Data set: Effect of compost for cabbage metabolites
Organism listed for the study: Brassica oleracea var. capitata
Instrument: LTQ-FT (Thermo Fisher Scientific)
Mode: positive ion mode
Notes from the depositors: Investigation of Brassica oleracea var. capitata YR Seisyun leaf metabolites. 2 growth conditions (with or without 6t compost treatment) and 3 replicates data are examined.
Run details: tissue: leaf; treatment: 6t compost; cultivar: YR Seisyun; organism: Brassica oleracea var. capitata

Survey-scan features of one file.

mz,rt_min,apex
810.900,53.90,2.6e4
1122.645,53.90,1.7e4
826.559,53.90,1.2e4
382.037,53.90,7.5e3
609.270,53.93,1.8e4
1141.578,53.93,1.0e4
811.376,53.96,9.1e3
379.047,53.99,8.1e3
378.018,54.01,1.3e4
188.021,54.01,1.2e4
304.646,54.01,8.3e3
235.166,54.04,3.9e4
308.000,54.04,3.1e4
309.997,54.04,2.5e4
188.019,54.04,2.5e4
376.022,54.04,1.6e4
925.272,54.07,1.1e4
1125.614,54.10,2.4e4
584.473,54.10,1.4e4
381.035,54.12,3.9e4
777.233,54.12,1.2e4
1318.759,54.12,1.0e4
644.592,54.18,1.2e4
866.460,54.18,7.4e3
1106.672,54.21,3.3e4
812.420,54.21,8.8e3
599.409,54.23,8.5e3
223.471,54.23,7.8e3
235.164,54.23,7.2e3
766.532,54.26,1.6e4
540.447,54.26,1.4e4
266.232,54.26,1.3e4
727.336,54.26,1.1e4
562.353,54.26,8.2e3
726.344,54.29,2.5e4
866.600,54.29,1.4e4
787.476,54.29,1.0e4
377.047,54.29,1.0e4
790.248,54.29,9.7e3
562.363,54.29,9.4e3
1139.696,54.29,9.2e3
771.502,54.32,3.6e4
1357.795,54.32,2.0e4
818.914,54.32,9.6e3
717.571,54.32,8.5e3
1123.825,54.32,7.7e3
562.846,54.32,7.6e3
1140.737,54.32,7.3e3
1126.623,54.32,7.3e3
587.467,54.35,3.5e4
188.020,54.35,2.4e4
766.509,54.35,1.9e4
1140.621,54.38,1.4e4
888.582,54.38,1.1e4
541.280,54.38,1.1e4
852.250,54.38,1.0e4
610.296,54.38,9.6e3
1118.644,54.38,9.6e3
1140.699,54.38,7.4e3
381.035,54.41,3.6e4
282.279,54.41,3.6e4
772.505,54.41,2.1e4
1185.173,54.41,1.7e4
223.466,54.41,8.2e3
117.590,54.44,1.5e4
376.022,54.44,1.5e4
588.470,54.44,1.1e4
496.421,54.44,7.0e3
716.568,54.47,1.8e4
189.018,54.47,1.4e4
766.566,54.47,9.1e3
382.029,54.50,2.9e4
117.590,54.50,1.6e4
561.818,54.53,2.5e4
609.270,54.53,1.8e4
767.535,54.53,1.3e4
808.558,54.56,1.4e4
1384.398,54.56,9.8e3
926.585,54.59,4.7e4
931.540,54.59,1.8e4
188.019,54.61,2.2e4
377.048,54.61,7.8e3
189.020,54.61,7.2e3
1383.397,54.64,1.0e4
117.591,54.64,9.7e3
1118.654,54.67,1.2e4
378.018,54.67,1.1e4
584.473,54.70,1.1e4
843.630,54.70,7.6e3
188.021,54.73,2.5e4
842.652,54.73,1.0e4
630.191,54.75,1.2e4
844.673,54.75,8.9e3
1385.396,54.75,7.9e3
1132.740,54.78,2.2e4
998.289,54.78,1.0e4
731.462,54.78,9.7e3
1139.617,54.81,8.9e3
562.846,54.81,8.6e3
843.676,54.84,4.1e4
